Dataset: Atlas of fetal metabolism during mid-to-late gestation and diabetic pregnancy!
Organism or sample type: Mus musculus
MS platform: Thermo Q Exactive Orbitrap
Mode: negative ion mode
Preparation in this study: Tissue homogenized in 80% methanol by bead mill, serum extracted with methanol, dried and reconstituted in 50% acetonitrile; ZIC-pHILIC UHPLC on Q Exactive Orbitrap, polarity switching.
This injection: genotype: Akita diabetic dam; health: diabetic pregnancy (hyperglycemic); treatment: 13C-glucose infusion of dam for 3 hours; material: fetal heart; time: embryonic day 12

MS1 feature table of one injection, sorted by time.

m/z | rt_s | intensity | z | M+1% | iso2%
381.2304 | 89 | 6.2e5 | - | - | -
469.2476 | 89 | 5.7e5 | - | - | -
279.1623 | 89 | 5.2e5 | - | - | -
283.2187 | 89 | 5.1e5 | - | - | -
397.2249 | 89 | 4.9e5 | - | - | -
326.1467 | 89 | 4.9e5 | - | - | -
79.9552 | 89 | 3.9e5 | - | - | -
223.0273 | 89 | 3.7e5 | - | - | -
325.3105 | 89 | 3.7e5 | - | - | -
816.5364 | 89 | 3.4e5 | - | - | -
418.3163 | 89 | 2.8e5 | - | - | -
283.2635 | 92 | 4.6e8 | 1 | 19 | 2
265.1472 | 92 | 1.6e8 | 1 | 12 | 4
325.1833 | 92 | 2.7e7 | 1 | 19 | 4
311.1678 | 92 | 2.6e7 | 1 | 19 | 4
281.2481 | 92 | 1.6e7 | 1 | 19 | 19
357.3000 | 92 | 1.1e7 | 1 | 21 | 4
297.1521 | 92 | 8.4e6 | 1 | 20 | 5
255.2461 | 92 | 3.3e6 | - | - | -
293.1785 | 92 | 2.8e6 | 1 | 19 | -
613.5392 | 92 | 2.7e6 | 1 | 46 | -
401.2897 | 92 | 2.4e6 | 1 | 30 | -
255.3412 | 92 | 1.9e6 | - | - | -
275.1679 | 92 | 1.6e6 | - | - | -
309.1736 | 92 | 1.5e6 | - | - | -
336.3261 | 92 | 1.4e6 | 1 | 21 | -
303.1987 | 92 | 1.2e6 | - | - | -
267.2321 | 92 | 1.1e6 | - | - | -
820.5686 | 92 | 1.1e6 | 1 | 49 | -
70.8159 | 92 | 1.1e6 | - | - | -
485.1709 | 92 | 9.6e5 | - | - | -
327.2318 | 92 | 9.5e5 | - | - | -
431.3364 | 92 | 9.3e5 | - | - | -
641.5708 | 92 | 9.1e5 | 1 | 32 | -
321.2097 | 92 | 8.9e5 | - | - | -
337.2047 | 92 | 8.6e5 | - | - | -
403.3057 | 92 | 8.1e5 | - | - | -
401.3257 | 92 | 7.3e5 | - | - | -
792.5377 | 92 | 6.7e5 | 1 | 71 | -
280.1419 | 92 | 6.5e5 | - | - | -
96.9579 | 92 | 5.7e5 | - | - | -
844.5663 | 92 | 5.6e5 | 1 | 58 | -
249.1491 | 92 | 5.5e5 | - | - | -
375.3106 | 92 | 5.5e5 | - | - | -
409.3103 | 92 | 5.3e5 | - | - | -
337.1831 | 92 | 5.2e5 | - | - | -
746.5102 | 92 | 5.2e5 | - | - | -
846.5830 | 92 | 5.2e5 | 1 | 59 | -
277.1432 | 92 | 4.5e5 | - | - | -
227.1097 | 92 | 4.0e5 | - | - | -
323.1680 | 92 | 3.9e5 | - | - | -
91.2432 | 92 | 3.9e5 | - | - | -
91.2443 | 92 | 3.6e5 | - | - | -
303.2323 | 92 | 3.6e5 | - | - | -
339.2892 | 92 | 3.3e5 | - | - | -
183.0099 | 92 | 3.1e5 | - | - | -
255.2322 | 94 | 6.4e8 | 1 | 17 | 1
227.2008 | 94 | 2.1e8 | 1 | 13 | 1
447.1330 | 94 | 1.7e7 | 1 | 22 | -
297.2426 | 94 | 1.1e7 | 1 | 19 | 4
269.2116 | 94 | 1.0e7 | 1 | 19 | -
449.1490 | 94 | 8.8e6 | 1 | 22 | -
241.2164 | 94 | 6.7e6 | 1 | 16 | -
269.2481 | 94 | 5.4e6 | 1 | 21 | -
384.3108 | 94 | 5.1e6 | 1 | 21 | -
253.2167 | 94 | 4.2e6 | 1 | 16 | -
400.3054 | 94 | 3.6e6 | 1 | 25 | -
299.2584 | 94 | 3.4e6 | 1 | 21 | -
283.3168 | 94 | 2.9e6 | - | - | -
356.2798 | 94 | 2.5e6 | 1 | 15 | -
298.2378 | 94 | 2.4e6 | 1 | 17 | -
324.2532 | 94 | 2.3e6 | 1 | 22 | -
585.5080 | 94 | 1.9e6 | 1 | 38 | -
239.0590 | 94 | 1.8e6 | - | - | -
372.2741 | 94 | 1.8e6 | 1 | 23 | -
279.2325 | 94 | 1.7e6 | - | - | -
308.2948 | 94 | 1.6e6 | - | - | -
326.2691 | 94 | 1.6e6 | 1 | 21 | -
239.2005 | 94 | 1.1e6 | - | - | -
295.2265 | 94 | 1.1e6 | - | - | -
412.1882 | 94 | 1.1e6 | - | - | -
283.2277 | 94 | 1.1e6 | - | - | -
280.2185 | 94 | 1.1e6 | - | - | -
371.2789 | 94 | 1.1e6 | - | - | -
70.0660 | 94 | 9.4e5 | - | - | -
536.5028 | 94 | 9.4e5 | - | - | -
373.2948 | 94 | 8.1e5 | - | - | -
511.4716 | 94 | 6.7e5 | - | - | -
267.1956 | 94 | 5.8e5 | - | - | -
870.5824 | 94 | 5.6e5 | - | - | -
211.1692 | 94 | 4.8e5 | - | - | -
417.3211 | 94 | 4.5e5 | - | - | -
233.1540 | 94 | 4.1e5 | - | - | -
429.1544 | 94 | 3.9e5 | - | - | -
339.1631 | 94 | 3.6e5 | - | - | -
428.1828 | 94 | 3.3e5 | - | - | -
280.2639 | 97 | 4.1e8 | 1 | 20 | 2
278.2482 | 97 | 4.6e7 | 1 | 20 | 5
254.2483 | 97 | 2.0e7 | 1 | 20 | 2
199.1692 | 97 | 1.4e7 | 1 | 11 | -
282.2795 | 97 | 7.7e6 | - | - | -
385.1776 | 97 | 5.4e6 | 1 | 24 | 8
265.1075 | 97 | 4.7e6 | 1 | 17 | -
248.0793 | 97 | 4.7e6 | 2 | 23 | -
385.1646 | 97 | 4.2e6 | 1 | 26 | -
329.2687 | 97 | 4.1e6 | 1 | 20 | -
255.1890 | 97 | 3.7e6 | 1 | 16 | -
342.2639 | 97 | 3.4e6 | 1 | 23 | -
205.1586 | 97 | 3.2e6 | 1 | 11 | -
292.2273 | 97 | 3.1e6 | 1 | 19 | -
271.2272 | 97 | 3.1e6 | 1 | 19 | -
213.1849 | 97 | 2.6e6 | - | - | -
227.1636 | 97 | 2.3e6 | - | - | -
355.1670 | 97 | 2.2e6 | 1 | 24 | -
311.2219 | 97 | 2.1e6 | 1 | 19 | -
255.2432 | 97 | 2.1e6 | - | - | -
283.1909 | 97 | 1.5e6 | - | - | -
241.1802 | 97 | 1.3e6 | - | - | -
255.2614 | 97 | 1.3e6 | - | - | -
197.1535 | 97 | 1.0e6 | - | - | -
373.2585 | 97 | 9.8e5 | - | - | -
412.1753 | 97 | 9.8e5 | - | - | -
241.0711 | 97 | 9.7e5 | - | - | -
313.2373 | 97 | 9.4e5 | - | - | -
283.2978 | 97 | 8.4e5 | - | - | -
255.2896 | 97 | 8.0e5 | - | - | -
239.1280 | 97 | 7.8e5 | - | - | -
255.2669 | 97 | 7.8e5 | - | - | -
276.2330 | 97 | 6.6e5 | - | - | -
283.1985 | 97 | 6.3e5 | - | - | -
225.1850 | 97 | 6.2e5 | - | - | -
186.1124 | 97 | 5.4e5 | - | - | -
340.2484 | 97 | 5.1e5 | - | - | -
277.1648 | 97 | 4.9e5 | - | - | -
283.3315 | 97 | 4.9e5 | - | - | -
251.2005 | 97 | 3.8e5 | - | - | -
85.0280 | 97 | 3.7e5 | - | - | -
257.2118 | 97 | 3.7e5 | - | - | -
293.2109 | 97 | 3.5e5 | - | - | -
249.0765 | 97 | 3.0e5 | - | - | -
867.5561 | 97 | 2.9e5 | - | - | -
171.1377 | 100 | 1.7e7 | 1 | 9 | -
185.1535 | 100 | 3.3e6 | - | - | -
255.1853 | 100 | 3.1e6 | 1 | 19 | -
280.2103 | 100 | 2.6e6 | 1 | 20 | -
296.2585 | 100 | 2.5e6 | 1 | 20 | -
314.2693 | 100 | 2.4e6 | 1 | 19 | -
401.1592 | 100 | 2.3e6 | 1 | 25 | -
211.1329 | 100 | 2.0e6 | - | - | -
269.1391 | 100 | 1.9e6 | - | - | -
310.2381 | 100 | 1.6e6 | - | - | -
226.2167 | 100 | 1.5e6 | - | - | -
294.2426 | 100 | 1.4e6 | - | - | -
145.0491 | 100 | 1.2e6 | - | - | -
255.1224 | 100 | 1.0e6 | - | - | -
308.2225 | 100 | 7.5e5 | - | - | -
283.1359 | 100 | 7.0e5 | - | - | -
280.1380 | 100 | 6.7e5 | - | - | -
280.3310 | 100 | 6.3e5 | - | - | -
183.1377 | 100 | 6.3e5 | - | - | -
269.1749 | 100 | 5.1e5 | - | - | -
315.2533 | 100 | 4.6e5 | - | - | -
243.1960 | 100 | 4.0e5 | - | - | -
149.0230 | 100 | 3.6e5 | - | - | -
221.1027 | 100 | 3.5e5 | - | - | -
157.1220 | 103 | 2.1e7 | 1 | 9 | -
417.1543 | 103 | 1.5e7 | 1 | 24 | 3
320.0410 | 103 | 8.1e6 | 1 | 17 | 9
165.0395 | 103 | 2.8e6 | - | - | -
253.1440 | 103 | 2.7e6 | - | - | -
312.2537 | 103 | 2.2e6 | 1 | 19 | -
280.3127 | 103 | 2.1e6 | 1 | 22 | -
213.1485 | 103 | 1.3e6 | 1 | 19 | -
169.1220 | 103 | 1.0e6 | - | - | -
255.2059 | 103 | 7.8e5 | - | - | -
500.2765 | 103 | 7.4e5 | 1 | 22 | -
241.1440 | 103 | 7.2e5 | - | - | -
280.2343 | 103 | 6.3e5 | - | - | -
280.3259 | 103 | 6.1e5 | - | - | -
198.1851 | 103 | 6.1e5 | - | - | -
255.1597 | 103 | 5.0e5 | - | - | -
326.2326 | 103 | 4.6e5 | - | - | -
287.2220 | 103 | 4.1e5 | - | - | -
524.2762 | 103 | 3.6e5 | - | - | -
209.1536 | 103 | 3.1e5 | - | - | -
299.2217 | 103 | 3.1e5 | - | - | -
229.1800 | 103 | 2.9e5 | - | - | -
155.1063 | 105 | 2.7e6 | - | - | -
328.2484 | 105 | 1.4e6 | 1 | 29 | -
199.1328 | 105 | 1.4e6 | - | - | -
143.0871 | 105 | 7.7e5 | - | - | -
584.3553 | 105 | 6.7e5 | 1 | 33 | -
155.0700 | 105 | 6.2e5 | - | - | -
151.0386 | 105 | 4.4e5 | - | - | -
215.1642 | 105 | 4.1e5 | - | - | -
582.3388 | 105 | 3.5e5 | - | - | -
255.3430 | 105 | 3.0e5 | - | - | -
143.1063 | 108 | 8.5e7 | 1 | 8 | -
141.0907 | 108 | 2.5e6 | - | - | -
556.3237 | 108 | 1.6e6 | 1 | 32 | -
227.1278 | 108 | 7.8e5 | - | - | -
433.1495 | 108 | 7.6e5 | - | - | -
393.2767 | 108 | 7.5e5 | - | - | -
99.0437 | 108 | 6.7e5 | - | - | -
358.1862 | 108 | 4.5e5 | - | - | -
580.3232 | 108 | 4.5e5 | - | - | -
604.3235 | 108 | 4.2e5 | - | - | -
162.0183 | 108 | 3.5e5 | - | - | -
163.0751 | 111 | 1.4e7 | 1 | 11 | -
148.9511 | 111 | 6.4e6 | - | - | -
233.0758 | 111 | 4.1e6 | 2 | 27 | -
239.1756 | 111 | 3.4e6 | 1 | 18 | -
467.1589 | 111 | 1.7e6 | - | - | -
185.1171 | 111 | 1.7e6 | - | - | -
242.1753 | 111 | 1.1e6 | - | - | -
170.1173 | 111 | 9.9e5 | - | - | -
341.2796 | 111 | 9.7e5 | - | - | -
202.0532 | 111 | 8.4e5 | - | - | -
465.1433 | 111 | 7.9e5 | - | - | -
143.0699 | 111 | 4.5e5 | - | - | -
299.2694 | 111 | 4.3e5 | - | - | -
280.2071 | 111 | 3.4e5 | - | - | -
283.2056 | 111 | 3.0e5 | - | - | -
129.0906 | 114 | 1.1e7 | 1 | 6 | -
121.0280 | 114 | 5.2e6 | 1 | 6 | -
431.1334 | 114 | 3.1e6 | 1 | 29 | -
415.1387 | 114 | 2.4e6 | 1 | 22 | -
227.1757 | 114 | 1.3e6 | - | - | -
159.1013 | 114 | 1.2e6 | - | - | -
253.0712 | 114 | 1.2e6 | - | - | -
232.0680 | 114 | 9.3e5 | - | - | -
213.1121 | 114 | 6.3e5 | - | - | -
145.1219 | 114 | 4.6e5 | - | - | -
201.1121 | 114 | 4.3e5 | - | - | -
445.1131 | 114 | 3.9e5 | - | - | -
239.0915 | 114 | 3.0e5 | - | - | -
115.0750 | 117 | 4.3e7 | - | - | -
199.1441 | 117 | 4.0e7 | 1 | 11 | 1
190.1437 | 117 | 1.3e7 | 1 | 9 | -
129.0543 | 117 | 1.2e7 | - | - | -
157.0856 | 117 | 3.7e6 | - | - | -
171.1013 | 117 | 2.7e6 | - | - | -
254.1156 | 117 | 2.4e6 | - | - | -
188.0376 | 117 | 1.3e6 | - | - | -
127.0750 | 117 | 1.2e6 | - | - | -
283.1182 | 117 | 1.0e6 | - | - | -
173.1170 | 117 | 9.9e5 | - | - | -
311.0763 | 117 | 9.4e5 | - | - | -
257.1750 | 117 | 9.0e5 | - | - | -
185.0807 | 117 | 8.1e5 | - | - | -
187.0964 | 117 | 7.6e5 | - | - | -
271.1910 | 117 | 7.6e5 | - | - | -
243.1594 | 117 | 7.5e5 | - | - | -
172.1331 | 117 | 7.4e5 | - | - | -
187.1327 | 117 | 7.1e5 | - | - | -
169.0857 | 117 | 6.8e5 | - | - | -
149.0593 | 117 | 6.6e5 | - | - | -
113.0593 | 117 | 6.3e5 | - | - | -
165.0179 | 117 | 6.3e5 | - | - | -
189.1120 | 117 | 6.1e5 | - | - | -
159.0648 | 117 | 5.7e5 | - | - | -
183.1014 | 117 | 5.6e5 | - | - | -
267.0870 | 117 | 4.5e5 | - | - | -
200.1281 | 117 | 3.9e5 | - | - | -
301.1200 | 117 | 3.8e5 | - | - | -
257.1386 | 117 | 3.5e5 | - | - | -
173.0806 | 117 | 3.1e5 | - | - | -
175.0962 | 117 | 3.1e5 | - | - | -
215.1277 | 117 | 3.0e5 | - | - | -
229.1436 | 117 | 3.0e5 | - | - | -
197.0808 | 117 | 2.9e5 | - | - | -
135.0437 | 119 | 1.4e7 | 1 | 8 | -
299.1128 | 119 | 1.8e6 | - | - | -
357.0607 | 119 | 5.7e5 | - | - | -
178.0259 | 119 | 5.0e5 | - | - | -
185.1283 | 119 | 4.7e5 | - | - | -
112.9841 | 122 | 8.2e5 | - | - | -
199.0058 | 122 | 4.1e5 | - | - | -
131.0700 | 122 | 3.6e5 | - | - | -
103.0386 | 125 | 6.8e5 | - | - | -
169.0968 | 125 | 6.4e5 | - | - | -
137.0230 | 125 | 3.1e5 | - | - | -
172.9900 | 128 | 6.5e5 | - | - | -
171.0108 | 128 | 3.5e5 | - | - | -
148.9995 | 131 | 5.1e6 | - | - | -
101.0593 | 131 | 2.4e6 | 1 | 5 | -
179.0102 | 131 | 7.0e5 | - | - | -
91.0206 | 131 | 4.5e5 | - | - | -
115.0385 | 131 | 4.5e5 | - | - | -
190.0530 | 131 | 3.6e5 | - | - | -
186.1123 | 134 | 5.9e5 | 1 | 10 | -
120.9916 | 141 | 8.7e5 | - | - | -
121.0414 | 144 | 2.3e6 | - | - | -
121.0631 | 144 | 2.0e6 | - | - | -
121.0186 | 144 | 1.5e6 | - | - | -
121.0390 | 144 | 7.9e5 | 1 | 17 | -
121.0279 | 147 | 5.9e8 | 1 | 8 | -
77.0380 | 147 | 1.4e6 | 1 | 8 | -
121.0428 | 150 | 6.0e6 | 1 | 5 | -
121.0115 | 150 | 1.7e6 | - | - | -
121.0360 | 150 | 9.0e5 | 1 | 15 | -
122.0459 | 150 | 4.7e5 | - | - | -
121.0245 | 153 | 8.2e6 | 1 | 7 | 29
121.0130 | 153 | 6.3e6 | 1 | 7 | -
121.0234 | 153 | 5.8e6 | 1 | 10 | -
121.0220 | 153 | 1.8e6 | - | - | -
121.0201 | 153 | 1.2e6 | - | - | -
122.0267 | 153 | 4.2e5 | - | - | -
154.9971 | 153 | 4.1e5 | - | - | -
120.9929 | 156 | 1.0e6 | - | - | -
121.0413 | 163 | 3.5e6 | - | - | -
121.0458 | 163 | 1.5e6 | - | - | -
117.0542 | 166 | 1.0e6 | 1 | 7 | -
194.0116 | 166 | 4.0e5 | - | - | -
242.9819 | 166 | 2.9e5 | - | - | -
128.9955 | 173 | 5.0e5 | - | - | -
87.0437 | 176 | 1.4e6 | 1 | 4 | 3
85.0280 | 176 | 4.6e5 | - | - | -
121.0152 | 179 | 9.5e5 | 1 | 7 | -
120.9928 | 179 | 7.0e5 | - | - | -
121.0642 | 179 | 4.9e5 | - | - | -
133.9903 | 186 | 5.4e5 | - | - | -
217.0027 | 189 | 7.0e5 | 1 | 6 | 31
136.9978 | 189 | 5.2e5 | 1 | 6 | -
111.0186 | 199 | 9.9e5 | 1 | 8 | -
87.0073 | 212 | 9.4e5 | 1 | 9 | -
218.1025 | 215 | 6.6e6 | 1 | 9 | 1
437.2127 | 215 | 3.4e5 | 1 | 21 | 4
134.0458 | 219 | 7.0e5 | 1 | 7 | -
73.0281 | 219 | 6.2e5 | 1 | 4 | -
130.0495 | 229 | 4.8e5 | 1 | 6 | -
208.1179 | 229 | 3.3e5 | 1 | 8 | -
103.0386 | 235 | 3.8e6 | 1 | 5 | 1
166.0167 | 235 | 2.2e6 | 1 | 6 | 12
89.0229 | 238 | 1.1e6 | - | - | -
92.0330 | 242 | 1.0e6 | - | - | -
196.0273 | 242 | 8.9e5 | 1 | 7 | 4
164.0704 | 245 | 4.2e6 | 1 | 6 | 1
181.0494 | 245 | 1.1e6 | 1 | 9 | -
185.0122 | 245 | 4.6e5 | 1 | 3 | -
89.0230 | 248 | 2.4e7 | 1 | 4 | -
178.0167 | 251 | 3.5e6 | 1 | 5 | 4
160.0601 | 251 | 8.3e5 | 1 | 6 | -
371.0331 | 251 | 3.0e5 | - | - | -
135.0648 | 254 | 2.5e6 | 1 | 5 | -
89.0229 | 258 | 6.4e7 | 1 | 0 | 7
92.0330 | 261 | 1.9e7 | 1 | 0 | 1
90.0263 | 261 | 6.6e6 | 1 | 0 | 4
187.0406 | 261 | 9.9e5 | 1 | 18 | 14
89.0324 | 261 | 8.2e5 | 1 | 7 | 46
190.0507 | 261 | 5.2e5 | 1 | 11 | -
89.0201 | 261 | 3.9e5 | - | - | -
89.0450 | 261 | 3.4e5 | 1 | 11 | 66
221.0112 | 261 | 3.1e5 | 1 | 18 | -
89.0206 | 264 | 3.9e5 | - | - | -
176.0452 | 267 | 5.4e5 | 1 | 9 | 3
89.0229 | 270 | 5.9e7 | 1 | 0 | -
360.0704 | 270 | 5.6e5 | 1 | 13 | 4
130.0859 | 273 | 7.0e6 | 1 | 6 | -
89.0260 | 273 | 3.3e5 | - | - | -
152.0009 | 276 | 2.4e6 | 1 | 3 | 4
128.0339 | 283 | 1.1e6 | 1 | 7 | 4
89.0230 | 286 | 1.2e7 | - | - | -
146.9646 | 289 | 1.8e6 | - | - | -
217.0819 | 289 | 6.5e5 | 1 | 17 | 10
273.0756 | 289 | 4.4e5 | - | - | -
178.0708 | 295 | 6.5e5 | 1 | 7 | -
116.0703 | 295 | 5.5e5 | 1 | 6 | -
155.0084 | 299 | 7.6e5 | 1 | 11 | 3
111.0185 | 299 | 3.1e5 | 1 | 12 | -
144.0288 | 305 | 3.3e5 | 1 | 7 | 9
146.0445 | 308 | 3.4e6 | 1 | 6 | 50
139.0135 | 308 | 5.9e5 | 1 | 6 | -
203.0814 | 311 | 1.9e6 | 1 | 12 | -
124.9899 | 318 | 6.0e5 | - | - | -
421.0634 | 324 | 9.2e5 | 1 | 11 | 3
199.0263 | 324 | 3.7e5 | - | - | -
303.0105 | 324 | 2.9e5 | - | - | -
199.0364 | 327 | 4.9e7 | 1 | 6 | 1
399.0813 | 327 | 2.0e7 | 1 | 11 | 3
621.1079 | 327 | 6.0e5 | 1 | 16 | 5
407.0671 | 327 | 5.0e5 | 1 | 12 | 4
477.0584 | 327 | 3.0e5 | 1 | 13 | -
410.1243 | 330 | 6.9e5 | 1 | 13 | 3
199.0328 | 330 | 5.4e5 | - | - | -
199.0067 | 330 | 4.5e5 | 1 | 6 | -
391.0637 | 334 | 2.6e6 | 1 | 13 | 3
221.0185 | 334 | 6.6e5 | 1 | 5 | -
199.0276 | 334 | 3.5e5 | - | - | -
191.0185 | 337 | 8.2e6 | 1 | 6 | 1
129.0179 | 337 | 3.2e6 | 1 | 5 | 1
383.0457 | 337 | 6.7e5 | 1 | 13 | 4
116.0703 | 340 | 4.0e6 | 1 | 4 | -
243.0614 | 340 | 4.7e5 | 1 | 11 | -
171.0650 | 340 | 3.0e5 | 1 | 10 | -
443.1058 | 343 | 3.5e5 | 1 | 16 | -
187.0963 | 346 | 9.8e5 | 1 | 9 | -
373.0018 | 346 | 6.2e5 | 1 | 10 | 5
294.9925 | 346 | 3.7e5 | 1 | 5 | -
376.1173 | 349 | 1.2e6 | 1 | 17 | 4
